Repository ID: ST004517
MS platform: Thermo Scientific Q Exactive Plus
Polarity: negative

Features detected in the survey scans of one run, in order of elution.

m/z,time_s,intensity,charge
217.1194,166,2.6e5,-
145.0507,166,1.4e5,1
206.9970,168,1.4e5,-
89.0244,168,9.9e5,-
406.1831,168,1.1e5,-
477.1726,170,1.4e5,1
164.0718,174,4.7e5,-
89.0245,176,9.6e5,-
244.1303,176,3.9e5,1
190.9285,177,3.2e5,-
258.1460,178,1.5e5,1
235.9262,180,3.0e5,-
201.1246,180,2.7e5,1
198.9364,181,4.8e5,-
303.1021,182,1.1e5,1
346.1620,182,9.2e4,1
158.0823,183,2.0e5,1
302.1358,185,9.6e4,-
131.0350,186,7.3e5,1
89.0244,189,1.0e6,-
203.0385,190,1.2e5,1
231.1351,192,2.3e5,1
497.1447,192,1.6e5,1
217.1194,192,1.3e5,1
89.0245,193,9.3e5,-
89.0244,196,9.8e5,-
328.1515,196,8.9e4,1
245.1144,201,3.3e5,1
203.0827,202,3.0e5,-
228.0337,202,9.2e4,1
89.0245,204,9.3e5,-
89.0244,205,1.0e6,-
281.0990,205,8.1e5,1
437.2140,205,1.1e5,1
207.9312,207,3.0e5,-
258.1460,208,9.7e4,1
89.0244,209,1.0e6,-
288.1566,209,8.5e4,1
241.8991,210,1.9e5,-
207.0875,210,9.6e5,1
214.8801,210,2.1e5,-
179.0385,214,2.9e5,1
316.1514,214,1.1e5,1
221.0667,216,1.9e5,1
187.8611,217,9.4e4,-
629.1833,218,1.1e5,1
201.1246,219,2.1e5,1
240.0515,219,1.3e5,1
89.0244,221,9.7e5,-
827.3278,222,3.0e5,1
346.1619,222,2.0e5,1
227.1403,227,4.0e5,1
309.1093,227,9.4e4,1
245.0967,228,2.0e5,1
665.2507,230,8.6e5,1
245.1143,230,6.4e5,1
227.1039,230,1.6e5,1
619.2452,230,1.1e5,1
153.0193,233,5.1e5,-
273.1093,233,2.6e5,1
374.1568,233,1.1e5,1
206.0459,234,9.5e5,1
259.1299,235,6.2e5,1
682.2409,235,1.4e5,-
153.0193,235,6.6e5,1
316.1513,235,1.6e5,1
340.1149,236,9.3e4,1
165.0305,237,6.5e5,-
89.0244,237,1.0e6,-
165.0305,238,7.8e5,1
121.0406,238,1.0e5,-
344.1826,240,9.9e4,1
216.0877,241,1.2e5,-
1001.4318,242,1.1e5,1
184.0615,242,2.6e5,1
245.1143,243,4.4e5,1
227.1038,243,1.7e5,1
1047.4393,243,1.6e5,1
354.1055,243,9.0e4,-
334.1144,243,8.8e4,-
229.1557,244,4.4e5,1
231.1350,244,7.7e5,1
253.1194,245,6.2e5,1
385.1728,245,9.3e4,1
249.1244,246,4.5e5,1
346.1619,246,9.3e4,1
333.0761,247,1.3e5,1
193.0540,248,1.1e5,-
885.3968,248,7.8e5,1
839.3886,248,1.9e5,1
373.1727,248,9.8e4,1
118.0590,249,8.3e5,1
185.0430,249,1.4e5,1
202.0333,249,1.0e5,-
902.3880,249,1.0e5,1
322.1408,249,8.6e4,-
216.9804,249,1.2e5,-
302.1357,251,2.6e5,1
145.0506,252,1.5e5,1
358.1984,252,1.1e5,1
